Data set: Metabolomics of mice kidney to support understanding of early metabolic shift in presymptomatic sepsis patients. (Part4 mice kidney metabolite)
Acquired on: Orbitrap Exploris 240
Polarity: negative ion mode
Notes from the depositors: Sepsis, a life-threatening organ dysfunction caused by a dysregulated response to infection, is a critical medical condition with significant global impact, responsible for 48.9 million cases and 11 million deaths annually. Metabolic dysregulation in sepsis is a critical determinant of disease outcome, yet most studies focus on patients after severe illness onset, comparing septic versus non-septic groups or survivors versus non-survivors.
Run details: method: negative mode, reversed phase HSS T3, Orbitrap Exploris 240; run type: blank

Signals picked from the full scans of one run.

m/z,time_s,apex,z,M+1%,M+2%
189.858,880,2.9e4,-,-,-
266.919,880,2.8e4,-,-,-
147.939,880,2.6e4,-,-,-
175.962,880,7.8e4,-,-,-
172.830,880,3.4e4,-,-,-
464.803,880,2.8e4,-,-,-
142.929,881,1.2e5,-,-,-
116.921,881,1.0e5,-,-,-
350.858,881,9.8e4,-,-,-
102.942,881,5.9e4,-,-,-
176.949,881,4.4e4,-,-,-
321.872,881,2.9e4,-,-,-
414.851,882,3.7e4,-,-,-
154.974,882,3.2e4,-,-,-
251.938,882,3.1e4,-,-,-
278.890,882,2.8e4,-,-,-
182.902,882,4.2e4,-,-,-
236.920,882,3.0e4,-,-,-
218.869,883,3.6e4,-,-,-
333.865,883,2.9e4,-,-,-
159.887,883,2.6e4,-,-,-
522.775,883,2.4e4,-,-,-
624.707,884,3.3e4,-,-,-
374.132,884,4.0e4,-,-,-
324.834,884,3.7e4,-,-,-
280.869,884,3.4e4,-,-,-
100.953,884,3.0e4,-,-,-
203.074,884,2.8e4,-,-,-
204.017,884,2.8e4,-,-,-
164.836,885,4.2e4,-,-,-
402.163,885,3.0e4,-,-,-
450.843,885,2.9e4,-,-,-
290.890,886,3.5e4,-,-,-
488.779,886,3.1e4,-,-,-
588.822,886,2.9e4,-,-,-
246.908,886,2.7e4,-,-,-
474.781,886,2.5e4,-,-,-
223.901,886,1.3e5,-,-,-
147.935,886,3.6e4,-,-,-
210.916,886,3.3e4,-,-,-
